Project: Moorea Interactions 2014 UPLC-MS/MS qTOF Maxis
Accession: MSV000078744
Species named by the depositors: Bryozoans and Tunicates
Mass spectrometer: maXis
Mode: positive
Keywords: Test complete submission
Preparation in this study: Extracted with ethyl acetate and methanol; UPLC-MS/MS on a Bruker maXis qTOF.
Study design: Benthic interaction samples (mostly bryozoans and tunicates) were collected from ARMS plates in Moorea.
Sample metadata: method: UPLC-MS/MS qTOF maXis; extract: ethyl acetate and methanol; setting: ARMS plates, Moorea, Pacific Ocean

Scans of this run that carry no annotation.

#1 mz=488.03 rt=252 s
ms2 = [(488.03, 100), (446.62, 35), (232.98, 27), (377.36, 26), (368.69, 25), (464.62, 25), (392.99, 24), (103.15, 24), (385.19, 24), (410.61, 23), (350.67, 22), (470.03, 22), (488.09, 21), (135.08, 20), (332.68, 20), (393.62, 20), (137.00, 20), (413.05, 20), (185.08, 19), (485.94, 19), (396.67, 18), (298.20, 18)]

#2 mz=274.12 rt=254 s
ms2 = [(234.83, 100), (274.13, 61), (224.82, 43), (256.13, 42), (173.84, 41), (213.02, 40), (171.81, 39), (130.88, 36), (198.82, 36), (131.03, 36), (152.86, 36), (230.80, 36), (105.02, 34), (134.87, 34), (157.86, 34), (181.74, 34), (212.12, 34), (215.84, 34), (172.90, 32), (201.05, 32), (135.01, 30), (167.82, 30)]

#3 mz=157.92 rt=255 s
ms2 = [(116.87, 100), (124.91, 84), (137.52, 62), (86.21, 56), (143.90, 56), (107.91, 55), (134.87, 52), (126.90, 51), (97.91, 45), (142.91, 45), (98.41, 43), (56.34, 42), (115.91, 41), (119.96, 41), (120.88, 39), (122.88, 37), (152.87, 37), (83.64, 29)]

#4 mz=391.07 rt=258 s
ms2 = [(148.95, 100), (242.54, 52), (194.88, 42), (306.99, 41), (168.02, 38), (127.47, 35), (196.37, 35), (149.93, 34), (280.74, 33), (243.00, 32), (195.38, 32), (310.73, 32), (275.79, 31), (327.69, 30), (274.75, 29), (336.70, 29), (370.68, 29), (331.71, 27), (194.38, 26), (207.03, 26), (350.69, 26), (376.74, 26)]

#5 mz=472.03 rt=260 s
ms2 = [(186.01, 100), (357.35, 57), (289.74, 56), (296.06, 55), (363.64, 55), (360.21, 53), (124.02, 52), (288.10, 51), (140.97, 50), (297.69, 50), (310.97, 50), (358.68, 46), (391.67, 44), (183.97, 43), (388.71, 43), (294.45, 42), (366.62, 41), (304.71, 40), (357.28, 40), (388.27, 40), (424.62, 40), (344.69, 39)]

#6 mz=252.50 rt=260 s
ms2 = [(234.81, 100), (216.82, 64), (236.81, 56), (224.84, 44), (141.98, 43), (168.68, 40), (221.91, 39), (123.79, 37), (217.81, 37), (221.80, 37), (234.49, 36), (200.82, 35), (202.98, 34), (64.25, 33), (166.86, 33), (110.35, 32), (202.87, 32), (194.86, 31), (131.93, 30), (181.81, 30), (186.01, 28), (150.96, 26)]

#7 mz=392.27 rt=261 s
ms2 = [(230.89, 100), (323.76, 37), (231.89, 36), (194.37, 31), (229.89, 30), (148.94, 27), (377.70, 24), (324.77, 22), (325.77, 22), (183.99, 19), (191.01, 19), (232.39, 19), (278.74, 19), (350.67, 19), (195.38, 18), (304.80, 18), (149.46, 17), (340.69, 17), (201.02, 17), (326.77, 17), (127.56, 17), (289.24, 17)]

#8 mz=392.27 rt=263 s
ms2 = [(230.89, 100), (231.89, 73), (195.37, 55), (229.89, 50), (323.76, 46), (206.99, 39), (348.76, 36), (278.74, 35), (279.96, 34), (351.69, 32), (375.73, 32), (312.71, 31), (322.77, 31), (196.37, 30), (332.94, 28), (347.71, 28), (91.68, 27), (310.74, 27), (283.71, 26), (324.71, 25), (176.40, 25), (176.99, 25)]

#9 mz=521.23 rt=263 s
ms2 = [(424.24, 100), (507.22, 91), (422.44, 64), (368.27, 55), (395.27, 55), (409.82, 52), (499.23, 52), (498.22, 50), (498.25, 49), (310.57, 48), (464.02, 47), (513.48, 47), (232.78, 46), (455.71, 46), (486.74, 46), (253.99, 44), (237.92, 43), (347.07, 43), (461.14, 43), (521.01, 43), (151.01, 42), (451.25, 42)]

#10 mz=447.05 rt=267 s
ms2 = [(447.05, 100), (293.72, 14), (353.82, 13), (313.99, 12), (392.63, 12), (309.96, 11), (290.02, 11), (333.91, 11), (355.70, 11), (356.87, 11), (292.44, 10), (307.73, 10), (337.08, 10), (328.99, 9), (261.28, 9), (304.02, 9), (247.97, 9), (291.74, 9), (315.16, 9), (286.96, 9), (274.95, 8), (330.01, 8)]

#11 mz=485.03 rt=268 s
ms2 = [(337.07, 100), (386.89, 52), (142.83, 43), (485.05, 43), (390.71, 42), (413.06, 42), (260.77, 41), (238.99, 40), (246.95, 40), (441.72, 40), (225.40, 40), (400.68, 40), (140.04, 39), (414.04, 39), (398.62, 38), (150.36, 37), (357.28, 37), (191.00, 36), (212.01, 35), (306.35, 35), (404.58, 35), (420.62, 35)]

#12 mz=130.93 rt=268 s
ms2 = [(116.87, 100), (118.86, 100)]
